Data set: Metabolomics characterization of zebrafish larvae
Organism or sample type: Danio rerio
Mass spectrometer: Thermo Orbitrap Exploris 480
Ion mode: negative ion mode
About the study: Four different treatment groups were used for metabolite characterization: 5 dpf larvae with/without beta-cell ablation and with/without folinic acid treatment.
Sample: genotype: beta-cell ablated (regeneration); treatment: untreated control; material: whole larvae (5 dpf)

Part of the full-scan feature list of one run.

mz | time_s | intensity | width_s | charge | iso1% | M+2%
343.086 | 127 | 5.7e5 | 5 | - | - | -
233.155 | 127 | 5.2e5 | 6 | 1 | 17 | -
527.269 | 127 | 3.1e5 | 6 | 1 | 27 | -
449.150 | 127 | 3.0e5 | 6 | - | - | -
236.078 | 127 | 2.7e5 | 5 | - | - | -
341.160 | 127 | 2.4e5 | 6 | - | - | -
360.185 | 127 | 2.3e5 | 6 | - | - | -
346.133 | 127 | 2.3e5 | 10 | - | - | -
195.139 | 127 | 2.0e5 | 7 | - | - | -
362.106 | 127 | 1.9e5 | 5 | - | - | -
332.154 | 127 | 1.7e5 | 7 | - | - | -
251.093 | 127 | 1.5e5 | 8 | - | - | -
236.060 | 127 | 1.4e5 | 4 | - | - | -
79.956 | 127 | 1.2e5 | 16 | - | - | -
464.105 | 127 | 1.2e5 | 6 | - | - | -
270.081 | 127 | 1.1e5 | 4 | - | - | -
298.112 | 127 | 1.1e5 | 8 | - | - | -
470.222 | 127 | 1.1e5 | 7 | - | - | -
368.154 | 127 | 8.3e4 | 3 | - | - | -
243.197 | 127 | 7.8e4 | 9 | - | - | -
115.076 | 127 | 7.8e4 | 5 | - | - | -
324.127 | 127 | 7.0e4 | 7 | - | - | -
224.541 | 128 | 4.6e5 | 5 | 2 | 26 | -
199.025 | 128 | 3.4e5 | 4 | 2 | 27 | -
256.029 | 128 | 3.0e5 | 5 | - | - | -
420.243 | 128 | 1.4e5 | 6 | - | - | -
260.096 | 128 | 1.1e5 | 10 | - | - | -
188.111 | 128 | 8.4e4 | 4 | - | - | -
137.986 | 128 | 7.5e4 | 15 | - | - | -
271.192 | 128 | 7.3e4 | 10 | - | - | -
244.970 | 129 | 1.1e5 | 6 | - | - | -
194.906 | 129 | 1.1e5 | 8 | - | - | -
275.202 | 129 | 9.2e4 | 3 | - | - | -
329.070 | 129 | 8.8e4 | 3 | - | - | -
160.935 | 129 | 7.9e4 | 10 | - | - | -
159.894 | 129 | 7.7e4 | 30 | - | - | -
275.165 | 129 | 5.4e5 | 6 | 1 | 23 | -
296.096 | 129 | 2.3e5 | 6 | - | - | -
368.130 | 129 | 2.1e5 | 6 | - | - | -
271.155 | 129 | 1.8e5 | 6 | - | - | -
295.155 | 129 | 1.8e5 | 6 | - | - | -
223.570 | 129 | 1.7e5 | 6 | - | - | -
159.066 | 129 | 1.4e5 | 6 | - | - | -
239.108 | 129 | 1.2e5 | 6 | - | - | -
247.170 | 129 | 8.9e4 | 12 | - | - | -
228.993 | 129 | 7.7e4 | 6 | - | - | -
295.228 | 130 | 6.6e5 | 7 | 1 | 20 | 10
271.933 | 130 | 4.6e5 | 4 | - | - | -
329.249 | 130 | 4.2e5 | 9 | - | - | -
283.228 | 130 | 2.8e5 | 7 | - | - | -
265.181 | 130 | 2.7e5 | 8 | - | - | -
525.253 | 130 | 2.6e5 | 6 | 1 | 29 | -
207.103 | 130 | 2.5e5 | 6 | - | - | -
357.149 | 130 | 2.2e5 | 6 | - | - | -
303.233 | 130 | 2.2e5 | 8 | 1 | 23 | -
348.149 | 130 | 1.8e5 | 8 | - | - | -
311.259 | 130 | 1.7e5 | 7 | - | - | -
367.004 | 130 | 1.5e5 | 3 | - | - | -
263.165 | 130 | 1.4e5 | 6 | - | - | -
255.985 | 130 | 1.1e5 | 6 | - | - | -
349.109 | 130 | 9.5e4 | 6 | - | - | -
362.164 | 130 | 7.7e4 | 7 | - | - | -
315.233 | 130 | 7.6e4 | 4 | - | - | -
201.113 | 130 | 7.5e4 | 4 | - | - | -
229.181 | 130 | 7.4e4 | 10 | - | - | -
158.939 | 130 | 6.3e4 | 5 | - | - | -
591.390 | 131 | 3.2e5 | 6 | 1 | 34 | -
213.186 | 131 | 2.2e5 | 6 | - | - | -
345.022 | 131 | 2.1e5 | 3 | - | - | -
267.233 | 131 | 1.6e5 | 10 | - | - | -
295.134 | 131 | 1.5e5 | 6 | - | - | -
225.186 | 131 | 1.5e5 | 6 | - | - | -
173.007 | 131 | 1.5e5 | 6 | - | - | -
459.296 | 131 | 1.3e5 | 9 | - | - | -
82.954 | 131 | 1.3e5 | 6 | - | - | -
438.196 | 131 | 1.1e5 | 10 | - | - | -
216.854 | 131 | 8.7e4 | 8 | - | - | -
239.995 | 131 | 8.6e4 | 5 | - | - | -
339.291 | 131 | 7.2e4 | 3 | - | - | -
341.270 | 131 | 6.8e4 | 5 | - | - | -
118.927 | 131 | 6.0e4 | 6 | - | - | -
322.169 | 132 | 5.9e5 | 13 | 1 | 16 | -
329.143 | 132 | 2.3e5 | 7 | - | - | -
294.081 | 132 | 2.1e5 | 6 | - | - | -
79.958 | 132 | 1.7e5 | 7 | - | - | -
442.191 | 132 | 1.6e5 | 6 | - | - | -
300.012 | 132 | 1.2e5 | 5 | - | - | -
778.419 | 132 | 9.6e4 | 3 | - | - | -
545.314 | 132 | 9.6e4 | 5 | - | - | -
358.170 | 132 | 9.0e4 | 8 | - | - | -
163.113 | 132 | 7.7e4 | 4 | - | - | -
474.136 | 132 | 7.0e4 | 4 | - | - | -
299.202 | 132 | 5.5e5 | 7 | - | - | -
241.217 | 132 | 5.0e5 | 9 | 1 | 14 | -
299.259 | 132 | 3.9e5 | 6 | 1 | 24 | -
246.081 | 132 | 2.3e5 | 12 | - | - | -
389.091 | 132 | 2.1e5 | 5 | - | - | -
193.124 | 132 | 1.8e5 | 5 | - | - | -
154.471 | 132 | 1.6e5 | 5 | - | - | -
246.008 | 132 | 1.5e5 | 8 | - | - | -
